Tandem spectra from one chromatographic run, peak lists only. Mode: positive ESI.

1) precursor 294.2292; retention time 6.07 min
BIG PEAKS (above 50% of base peak): m/z 99.086, 134.102, 182.058, 199.153, 201.165, 221.109, 255.129, 272.929, 273.035, 292.235

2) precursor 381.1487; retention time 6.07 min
BIG PEAKS (above 50% of base peak): m/z 301.208
MID-SIZE PEAKS (10-50%): m/z 80.947, 173.010, 281.086, 302.209, 316.342, 323.217, 328.210, 329.197, 338.191

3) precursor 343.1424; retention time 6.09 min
BIG PEAKS (above 50% of base peak): m/z 163.075, 341.352
MID-SIZE PEAKS (10-50%): m/z 105.032, 296.296, 297.299
SMALL PEAKS (below 10%): m/z 164.077

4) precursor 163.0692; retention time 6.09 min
BIG PEAKS (above 50% of base peak): m/z 105.033
MID-SIZE PEAKS (10-50%): m/z 143.996, 145.001
SMALL PEAKS (below 10%): m/z 130.842

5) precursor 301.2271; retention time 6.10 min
BIG PEAKS (above 50% of base peak): m/z 191.180, 209.190
MID-SIZE PEAKS (10-50%): m/z 109.097, 118.084, 121.097, 162.947, 215.023, 283.227, 285.273, 299.182

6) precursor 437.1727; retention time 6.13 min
BIG PEAKS (above 50% of base peak): m/z 419.179
MID-SIZE PEAKS (10-50%): m/z 261.171, 287.187, 341.268, 357.230, 375.249, 401.168, 420.175, 421.224, 435.280

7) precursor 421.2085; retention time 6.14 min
BIG PEAKS (above 50% of base peak): m/z 341.267
MID-SIZE PEAKS (10-50%): m/z 342.269, 419.177
SMALL PEAKS (below 10%): m/z 223.979, 237.858, 361.874, 365.141, 366.157, 396.808, 410.171

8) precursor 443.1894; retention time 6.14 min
BIG PEAKS (above 50% of base peak): m/z 363.312, 419.187, 420.176
MID-SIZE PEAKS (10-50%): m/z 101.058, 269.137, 276.999, 335.904, 383.157, 419.098, 437.198

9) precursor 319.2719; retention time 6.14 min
BIG PEAKS (above 50% of base peak): m/z 317.209
MID-SIZE PEAKS (10-50%): m/z 89.062, 120.959, 173.998, 222.958, 269.912, 299.902, 304.002

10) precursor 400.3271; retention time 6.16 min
BIG PEAKS (above 50% of base peak): m/z 284.261, 319.282, 383.160
MID-SIZE PEAKS (10-50%): m/z 83.084, 107.072, 233.070, 235.065, 246.071, 292.126, 379.130

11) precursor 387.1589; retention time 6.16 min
BIG PEAKS (above 50% of base peak): m/z 369.162
MID-SIZE PEAKS (10-50%): m/z 190.955, 197.082, 293.237, 351.147, 370.161, 371.155
SMALL PEAKS (below 10%): m/z 121.065, 154.933, 334.928

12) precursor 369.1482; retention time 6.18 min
BIG PEAKS (above 50% of base peak): m/z 136.921, 154.932, 190.949, 367.253
MID-SIZE PEAKS (10-50%): m/z 172.942, 208.956, 271.191, 346.199, 351.152, 367.363

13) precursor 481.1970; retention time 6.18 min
BIG PEAKS (above 50% of base peak): m/z 357.231, 375.239, 401.262, 419.263
MID-SIZE PEAKS (10-50%): m/z 189.043, 240.138, 244.165, 261.172, 321.094, 420.267

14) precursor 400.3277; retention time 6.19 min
BIG PEAKS (above 50% of base peak): m/z 85.028, 171.053, 199.070, 277.089, 296.291, 301.066, 319.284, 341.214, 342.848, 380.995

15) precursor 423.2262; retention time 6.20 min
BIG PEAKS (above 50% of base peak): m/z 198.989
MID-SIZE PEAKS (10-50%): m/z 99.004, 113.132, 180.980
SMALL PEAKS (below 10%): m/z 217.002, 237.205, 305.161, 368.874, 403.127, 421.283

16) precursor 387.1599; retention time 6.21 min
BIG PEAKS (above 50% of base peak): m/z 369.161
MID-SIZE PEAKS (10-50%): m/z 351.151, 370.169
SMALL PEAKS (below 10%): m/z 208.966, 274.159, 337.838, 342.952, 369.217, 380.142, 385.270

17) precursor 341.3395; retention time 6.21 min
BIG PEAKS (above 50% of base peak): m/z 296.294
MID-SIZE PEAKS (10-50%): m/z 297.295, 339.153
SMALL PEAKS (below 10%): m/z 123.116, 229.071, 250.896, 284.927, 295.869, 325.266, 331.018

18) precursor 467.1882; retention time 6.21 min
BIG PEAKS (above 50% of base peak): m/z 355.080, 385.292
MID-SIZE PEAKS (10-50%): m/z 133.096, 198.965, 242.953, 356.094, 374.133, 386.290, 387.293, 400.204

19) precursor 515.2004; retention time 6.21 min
BIG PEAKS (above 50% of base peak): m/z 497.208
MID-SIZE PEAKS (10-50%): m/z 174.937, 239.092, 257.106, 272.957, 275.114, 293.128, 385.087, 479.200, 498.215

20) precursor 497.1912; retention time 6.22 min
BIG PEAKS (above 50% of base peak): m/z 275.116, 293.127
MID-SIZE PEAKS (10-50%): m/z 192.950, 239.093, 257.105, 272.968, 305.072, 321.121, 323.086, 385.080

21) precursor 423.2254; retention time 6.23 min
BIG PEAKS (above 50% of base peak): m/z 198.990
MID-SIZE PEAKS (10-50%): m/z 99.005, 113.133, 180.982
SMALL PEAKS (below 10%): m/z 99.078, 117.019, 149.098, 200.988, 217.002, 403.188

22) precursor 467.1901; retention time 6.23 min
BIG PEAKS (above 50% of base peak): m/z 198.963, 242.954, 311.090, 355.080
MID-SIZE PEAKS (10-50%): m/z 236.126, 296.177, 373.218, 386.297, 419.991, 465.324

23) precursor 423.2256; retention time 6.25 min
BIG PEAKS (above 50% of base peak): m/z 198.989
MID-SIZE PEAKS (10-50%): m/z 99.008, 113.132, 180.980
SMALL PEAKS (below 10%): m/z 97.104, 101.024, 199.990, 217.013, 388.283, 421.291

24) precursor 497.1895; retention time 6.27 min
BIG PEAKS (above 50% of base peak): m/z 89.057, 117.094, 119.000, 210.950, 275.115, 293.123, 311.674, 495.050
MID-SIZE PEAKS (10-50%): m/z 323.079, 475.207

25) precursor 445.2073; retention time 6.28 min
BIG PEAKS (above 50% of base peak): m/z 220.972, 333.097
MID-SIZE PEAKS (10-50%): m/z 153.128, 203.976, 277.191, 312.849, 320.155, 321.118, 332.182, 363.208

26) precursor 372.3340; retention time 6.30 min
BIG PEAKS (above 50% of base peak): m/z 283.264
SMALL PEAKS (below 10%): m/z 113.138, 147.075, 283.159, 284.270, 312.328, 335.195, 347.201, 350.374, 354.190

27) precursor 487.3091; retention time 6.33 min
BIG PEAKS (above 50% of base peak): m/z 85.063, 111.119, 255.262, 300.842, 397.849, 407.865, 425.305, 427.261, 460.247, 484.277

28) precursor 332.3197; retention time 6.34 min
BIG PEAKS (above 50% of base peak): m/z 240.271
MID-SIZE PEAKS (10-50%): m/z 91.055, 139.079, 169.109, 241.109, 243.863, 284.899, 294.923, 297.246, 313.103

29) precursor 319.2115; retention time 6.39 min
BIG PEAKS (above 50% of base peak): m/z 197.126, 233.933, 234.070, 235.101, 301.173, 302.212
MID-SIZE PEAKS (10-50%): m/z 191.180, 241.934, 275.103, 277.121

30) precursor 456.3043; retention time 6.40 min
BIG PEAKS (above 50% of base peak): m/z 117.092, 233.174, 329.192, 389.249, 447.293
MID-SIZE PEAKS (10-50%): m/z 135.120, 175.127, 325.839, 331.214, 391.795

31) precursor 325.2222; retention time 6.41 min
BIG PEAKS (above 50% of base peak): m/z 323.256
MID-SIZE PEAKS (10-50%): m/z 149.132, 152.152, 297.173
SMALL PEAKS (below 10%): m/z 157.119, 169.151, 200.074

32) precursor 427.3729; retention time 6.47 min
BIG PEAKS (above 50% of base peak): m/z 324.327
MID-SIZE PEAKS (10-50%): m/z 325.329
SMALL PEAKS (below 10%): m/z 163.147, 220.147, 254.104, 326.326, 337.128, 357.235, 376.706, 398.901

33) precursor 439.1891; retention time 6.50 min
BIG PEAKS (above 50% of base peak): m/z 261.171, 289.909, 301.211, 359.247
MID-SIZE PEAKS (10-50%): m/z 166.095, 241.147, 367.287, 378.264, 421.188, 422.200

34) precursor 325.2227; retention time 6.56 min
BIG PEAKS (above 50% of base peak): m/z 212.009, 301.945, 305.244, 323.223, 323.253
MID-SIZE PEAKS (10-50%): m/z 79.905, 135.105, 147.120, 158.946

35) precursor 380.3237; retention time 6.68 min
BIG PEAKS (above 50% of base peak): m/z 363.310
MID-SIZE PEAKS (10-50%): m/z 133.089, 195.121, 364.311
SMALL PEAKS (below 10%): m/z 89.059, 113.129, 257.250, 365.323

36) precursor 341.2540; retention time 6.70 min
BIG PEAKS (above 50% of base peak): m/z 99.080, 123.118, 207.111, 249.218, 260.910, 279.146, 296.295, 326.921, 339.256, 339.401

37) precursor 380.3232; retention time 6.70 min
BIG PEAKS (above 50% of base peak): m/z 363.310, 364.316
MID-SIZE PEAKS (10-50%): m/z 80.947, 133.085, 142.937, 178.112, 230.161, 325.843, 348.748, 378.310

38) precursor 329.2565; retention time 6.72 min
BIG PEAKS (above 50% of base peak): m/z 237.221, 311.260
MID-SIZE PEAKS (10-50%): m/z 206.926, 219.211, 238.228
SMALL PEAKS (below 10%): m/z 111.113, 163.152, 187.143, 193.138, 308.215

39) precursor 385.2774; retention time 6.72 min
BIG PEAKS (above 50% of base peak): m/z 109.101, 195.033, 214.146, 236.102, 243.869, 248.132, 340.109, 368.887, 374.396, 383.418

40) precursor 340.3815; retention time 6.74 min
BIG PEAKS (above 50% of base peak): m/z 198.219, 200.237, 296.292
MID-SIZE PEAKS (10-50%): m/z 89.060, 167.030, 184.209, 211.125, 296.930, 297.293, 312.186

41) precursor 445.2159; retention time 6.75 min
BIG PEAKS (above 50% of base peak): m/z 443.330
MID-SIZE PEAKS (10-50%): m/z 119.087, 123.079, 179.066, 193.122, 315.093, 333.119, 389.170
SMALL PEAKS (below 10%): m/z 259.031, 375.187

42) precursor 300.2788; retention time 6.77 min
BIG PEAKS (above 50% of base peak): m/z 95.082, 283.261
MID-SIZE PEAKS (10-50%): m/z 81.065, 109.113, 123.116, 197.106, 263.240, 282.253, 282.282, 298.353

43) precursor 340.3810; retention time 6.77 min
BIG PEAKS (above 50% of base peak): m/z 200.236
MID-SIZE PEAKS (10-50%): m/z 185.034, 193.036, 196.165, 199.223, 207.066, 230.131, 296.285, 317.192, 319.259

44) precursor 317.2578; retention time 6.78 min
BIG PEAKS (above 50% of base peak): m/z 299.257
MID-SIZE PEAKS (10-50%): m/z 95.083, 97.102, 123.116, 137.170, 225.218
SMALL PEAKS (below 10%): m/z 83.083, 99.079, 226.223, 269.915

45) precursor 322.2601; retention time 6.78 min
BIG PEAKS (above 50% of base peak): m/z 127.038, 129.069, 155.142, 206.915, 251.099, 263.883, 305.050
MID-SIZE PEAKS (10-50%): m/z 270.875, 305.184, 306.257

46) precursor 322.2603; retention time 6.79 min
BIG PEAKS (above 50% of base peak): m/z 151.117, 229.081, 263.198, 301.173
MID-SIZE PEAKS (10-50%): m/z 221.076, 233.064, 283.001

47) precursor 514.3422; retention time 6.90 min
BIG PEAKS (above 50% of base peak): m/z 117.092, 331.213, 389.253, 447.290, 505.330
MID-SIZE PEAKS (10-50%): m/z 175.136, 186.131, 215.145, 313.206, 448.302

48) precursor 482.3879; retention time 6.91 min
BIG PEAKS (above 50% of base peak): m/z 283.176
MID-SIZE PEAKS (10-50%): m/z 133.087, 284.176, 465.379
SMALL PEAKS (below 10%): m/z 117.094, 177.112, 195.124, 329.176, 457.176, 466.373

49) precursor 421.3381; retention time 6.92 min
BIG PEAKS (above 50% of base peak): m/z 239.148
MID-SIZE PEAKS (10-50%): m/z 133.082, 151.094
SMALL PEAKS (below 10%): m/z 89.038, 177.122, 194.072, 218.205, 240.165, 369.372, 377.327

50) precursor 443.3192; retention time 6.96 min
BIG PEAKS (above 50% of base peak): m/z 229.073, 246.105, 308.898, 328.385, 361.159, 361.329, 362.331, 364.344, 390.895, 432.145

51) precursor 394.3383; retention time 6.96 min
BIG PEAKS (above 50% of base peak): m/z 195.123
MID-SIZE PEAKS (10-50%): m/z 178.111, 193.042, 256.261, 271.201, 278.105, 311.293, 368.884, 369.787, 377.324

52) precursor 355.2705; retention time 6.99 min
BIG PEAKS (above 50% of base peak): m/z 139.148, 220.933, 245.225, 353.266
MID-SIZE PEAKS (10-50%): m/z 135.113, 175.144, 207.059, 243.206, 308.914, 337.286

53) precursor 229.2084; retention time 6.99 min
BIG PEAKS (above 50% of base peak): m/z 103.076, 131.111, 134.945, 135.118, 141.064, 152.953, 165.130, 187.168, 191.179, 199.136

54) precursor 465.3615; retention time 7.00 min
BIG PEAKS (above 50% of base peak): m/z 255.230, 271.260, 283.181, 359.242, 403.272
MID-SIZE PEAKS (10-50%): m/z 183.205, 271.203, 287.182, 449.258, 449.356

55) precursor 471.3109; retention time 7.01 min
BIG PEAKS (above 50% of base peak): m/z 391.336
MID-SIZE PEAKS (10-50%): m/z 137.093, 165.032, 279.084, 282.268, 431.216, 451.248, 469.216, 469.326, 469.758

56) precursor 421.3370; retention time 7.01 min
BIG PEAKS (above 50% of base peak): m/z 239.151
MID-SIZE PEAKS (10-50%): m/z 89.057, 133.085, 177.110, 255.231, 271.265, 295.238, 300.955, 402.823, 403.387

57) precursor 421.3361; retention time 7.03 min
BIG PEAKS (above 50% of base peak): m/z 239.148
MID-SIZE PEAKS (10-50%): m/z 95.048, 133.080, 177.097, 240.150, 255.233, 346.668, 385.124, 400.911, 419.208

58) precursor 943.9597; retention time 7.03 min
BIG PEAKS (above 50% of base peak): m/z 939.602, 940.575
MID-SIZE PEAKS (10-50%): m/z 185.087, 241.106, 259.087, 642.373, 661.700, 732.695, 855.670, 941.578

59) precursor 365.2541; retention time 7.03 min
BIG PEAKS (above 50% of base peak): m/z 95.085, 184.045, 195.122, 237.048, 265.147, 282.874, 317.173, 363.185, 363.282
MID-SIZE PEAKS (10-50%): m/z 303.225

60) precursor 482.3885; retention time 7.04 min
BIG PEAKS (above 50% of base peak): m/z 480.406
MID-SIZE PEAKS (10-50%): m/z 159.078, 160.886, 239.152, 294.208, 385.197, 401.230, 465.225, 465.369, 480.792

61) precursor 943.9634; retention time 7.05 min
BIG PEAKS (above 50% of base peak): m/z 940.589, 941.592
MID-SIZE PEAKS (10-50%): m/z 245.152, 347.165, 647.400, 707.326, 721.166, 807.504, 848.317, 848.955

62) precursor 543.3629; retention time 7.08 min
BIG PEAKS (above 50% of base peak): m/z 117.090, 215.144, 331.203, 389.251, 447.295
MID-SIZE PEAKS (10-50%): m/z 157.122, 175.131, 233.172, 505.328, 506.351

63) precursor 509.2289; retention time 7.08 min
BIG PEAKS (above 50% of base peak): m/z 133.083, 271.200, 315.218, 359.249, 403.275, 447.297, 498.503, 498.992
MID-SIZE PEAKS (10-50%): m/z 241.205, 336.169

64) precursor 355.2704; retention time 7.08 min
BIG PEAKS (above 50% of base peak): m/z 353.263
MID-SIZE PEAKS (10-50%): m/z 245.225, 313.284
SMALL PEAKS (below 10%): m/z 93.069, 139.111, 163.149, 264.244, 301.978, 320.853, 332.847

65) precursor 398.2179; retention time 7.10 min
BIG PEAKS (above 50% of base peak): m/z 149.023
MID-SIZE PEAKS (10-50%): m/z 149.123, 224.072, 240.099, 252.064, 266.079, 267.085, 268.090, 296.128, 369.192

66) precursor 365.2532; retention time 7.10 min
BIG PEAKS (above 50% of base peak): m/z 123.039, 136.941, 247.024, 251.068, 275.167, 277.215, 307.195
MID-SIZE PEAKS (10-50%): m/z 311.196, 360.376

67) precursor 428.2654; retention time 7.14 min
BIG PEAKS (above 50% of base peak): m/z 162.019
SMALL PEAKS (below 10%): m/z 309.902, 324.332, 386.885

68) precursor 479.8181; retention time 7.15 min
BIG PEAKS (above 50% of base peak): m/z 177.110, 257.248, 462.256
MID-SIZE PEAKS (10-50%): m/z 89.057, 258.249, 276.148, 444.245, 445.250, 463.255, 471.828

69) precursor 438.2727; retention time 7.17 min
BIG PEAKS (above 50% of base peak): m/z 89.058, 89.073, 197.088, 221.136, 435.285, 436.283
MID-SIZE PEAKS (10-50%): m/z 90.061, 117.085, 189.042, 436.350

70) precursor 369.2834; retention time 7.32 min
BIG PEAKS (above 50% of base peak): m/z 367.273
MID-SIZE PEAKS (10-50%): m/z 131.076, 149.015, 197.134, 230.107, 241.181, 258.142, 268.265, 296.794, 362.246

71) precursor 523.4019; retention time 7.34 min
BIG PEAKS (above 50% of base peak): m/z 133.084, 177.110
MID-SIZE PEAKS (10-50%): m/z 91.079, 117.089, 221.149, 426.067, 435.379, 498.487, 499.507, 521.421

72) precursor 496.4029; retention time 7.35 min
BIG PEAKS (above 50% of base peak): m/z 479.390
MID-SIZE PEAKS (10-50%): m/z 283.174, 480.395
SMALL PEAKS (below 10%): m/z 89.077, 147.120, 221.143, 285.291, 441.210, 474.809, 476.527

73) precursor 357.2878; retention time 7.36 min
BIG PEAKS (above 50% of base peak): m/z 265.253, 339.289
MID-SIZE PEAKS (10-50%): m/z 107.084, 118.089, 121.100, 247.239, 248.242, 266.255, 283.264, 340.292

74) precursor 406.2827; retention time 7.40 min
BIG PEAKS (above 50% of base peak): m/z 140.038
MID-SIZE PEAKS (10-50%): m/z 188.033, 382.071, 391.339
SMALL PEAKS (below 10%): m/z 324.279, 324.841, 354.829, 360.862, 368.866, 385.265

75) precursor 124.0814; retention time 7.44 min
BIG PEAKS (above 50% of base peak): m/z 124.085
SMALL PEAKS (below 10%): m/z 88.953

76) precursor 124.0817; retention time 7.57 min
BIG PEAKS (above 50% of base peak): m/z 124.087

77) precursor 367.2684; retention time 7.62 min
BIG PEAKS (above 50% of base peak): m/z 183.139, 301.210, 324.332, 365.176
MID-SIZE PEAKS (10-50%): m/z 115.952, 174.993, 179.102, 303.219, 309.126, 363.386

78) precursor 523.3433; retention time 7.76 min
BIG PEAKS (above 50% of base peak): m/z 507.430, 521.344
MID-SIZE PEAKS (10-50%): m/z 123.115, 127.082, 183.217, 190.892, 223.093, 312.307, 313.268, 521.390

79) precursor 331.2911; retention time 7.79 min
BIG PEAKS (above 50% of base peak): m/z 81.069, 127.097, 137.078, 205.097, 261.241, 264.910, 295.895, 315.295
MID-SIZE PEAKS (10-50%): m/z 104.895, 117.071

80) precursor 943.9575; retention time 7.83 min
BIG PEAKS (above 50% of base peak): m/z 288.289, 291.213, 309.277, 311.288, 462.142, 625.500, 767.792, 779.389, 851.554, 891.280

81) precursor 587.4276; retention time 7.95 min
BIG PEAKS (above 50% of base peak): m/z 133.088, 169.157, 257.132, 271.250, 304.879, 305.286, 568.109, 584.428, 585.366, 585.491

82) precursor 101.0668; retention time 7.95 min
BIG PEAKS (above 50% of base peak): m/z 101.069
MID-SIZE PEAKS (10-50%): m/z 100.074, 101.086

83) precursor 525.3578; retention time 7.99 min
BIG PEAKS (above 50% of base peak): m/z 207.101, 217.001, 223.118, 241.072, 507.420
MID-SIZE PEAKS (10-50%): m/z 111.114, 308.909, 413.107, 522.037, 523.418

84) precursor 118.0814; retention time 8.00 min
BIG PEAKS (above 50% of base peak): m/z 118.085
MID-SIZE PEAKS (10-50%): m/z 118.122

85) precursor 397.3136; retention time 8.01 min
BIG PEAKS (above 50% of base peak): m/z 95.097, 175.012, 220.861, 298.273, 299.196, 321.278, 354.185, 366.834, 389.821, 395.709

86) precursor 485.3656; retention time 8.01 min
BIG PEAKS (above 50% of base peak): m/z 483.369
MID-SIZE PEAKS (10-50%): m/z 371.308, 438.848, 455.334, 469.353
SMALL PEAKS (below 10%): m/z 171.137, 352.958, 387.236, 413.324, 459.699

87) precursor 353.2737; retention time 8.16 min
BIG PEAKS (above 50% of base peak): m/z 331.304
MID-SIZE PEAKS (10-50%): m/z 112.061, 148.085, 279.170, 330.811, 333.303, 351.186
SMALL PEAKS (below 10%): m/z 135.132, 314.763, 350.152

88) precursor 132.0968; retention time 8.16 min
BIG PEAKS (above 50% of base peak): m/z 86.095, 132.101
MID-SIZE PEAKS (10-50%): m/z 86.111, 110.015, 111.020, 116.971, 125.963

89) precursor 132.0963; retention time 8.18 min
BIG PEAKS (above 50% of base peak): m/z 86.094, 111.020
MID-SIZE PEAKS (10-50%): m/z 97.952, 115.964, 117.959, 128.964

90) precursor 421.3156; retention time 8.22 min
BIG PEAKS (above 50% of base peak): m/z 139.034, 162.906, 174.964, 185.895, 223.134, 240.919, 379.805, 383.224, 403.345
MID-SIZE PEAKS (10-50%): m/z 255.063

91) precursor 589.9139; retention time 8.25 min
BIG PEAKS (above 50% of base peak): m/z 99.081, 157.120, 233.179, 291.214, 411.904, 430.682, 587.321, 587.442
MID-SIZE PEAKS (10-50%): m/z 176.135, 231.075

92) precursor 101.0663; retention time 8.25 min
BIG PEAKS (above 50% of base peak): m/z 101.069
SMALL PEAKS (below 10%): m/z 100.846, 100.956

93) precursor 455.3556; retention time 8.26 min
BIG PEAKS (above 50% of base peak): m/z 151.145, 197.957, 199.148, 217.188, 234.055, 429.256, 435.784, 436.003, 437.912, 453.256

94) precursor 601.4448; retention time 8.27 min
BIG PEAKS (above 50% of base peak): m/z 115.109, 117.090, 175.129, 251.201, 344.128, 371.240, 598.432, 599.355, 599.425
MID-SIZE PEAKS (10-50%): m/z 279.057

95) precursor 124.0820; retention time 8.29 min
BIG PEAKS (above 50% of base peak): m/z 124.086
MID-SIZE PEAKS (10-50%): m/z 123.091
SMALL PEAKS (below 10%): m/z 123.071, 123.967, 124.035, 124.132

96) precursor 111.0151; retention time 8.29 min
BIG PEAKS (above 50% of base peak): m/z 88.007, 92.948, 97.008, 106.018

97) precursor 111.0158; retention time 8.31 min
BIG PEAKS (above 50% of base peak): m/z 100.012, 106.010

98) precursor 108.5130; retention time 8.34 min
BIG PEAKS (above 50% of base peak): m/z 100.507

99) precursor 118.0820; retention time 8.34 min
BIG PEAKS (above 50% of base peak): m/z 118.085
MID-SIZE PEAKS (10-50%): m/z 112.952

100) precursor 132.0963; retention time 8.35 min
BIG PEAKS (above 50% of base peak): m/z 86.096
MID-SIZE PEAKS (10-50%): m/z 85.043, 100.988, 109.017

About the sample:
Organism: Homo sapiens
MS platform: maXis
Study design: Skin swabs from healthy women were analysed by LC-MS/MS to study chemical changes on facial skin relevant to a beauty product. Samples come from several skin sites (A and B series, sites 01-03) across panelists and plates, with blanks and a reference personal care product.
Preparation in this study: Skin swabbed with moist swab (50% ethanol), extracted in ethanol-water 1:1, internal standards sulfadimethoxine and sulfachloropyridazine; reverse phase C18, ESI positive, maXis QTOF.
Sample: clinical group: healthy; extract: ethanol-water 1:1; method: C18 reverse phase, ESI positive, maXis; material: facial skin swab
Data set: Shiseido skin samples
Keywords: skin, beauty products
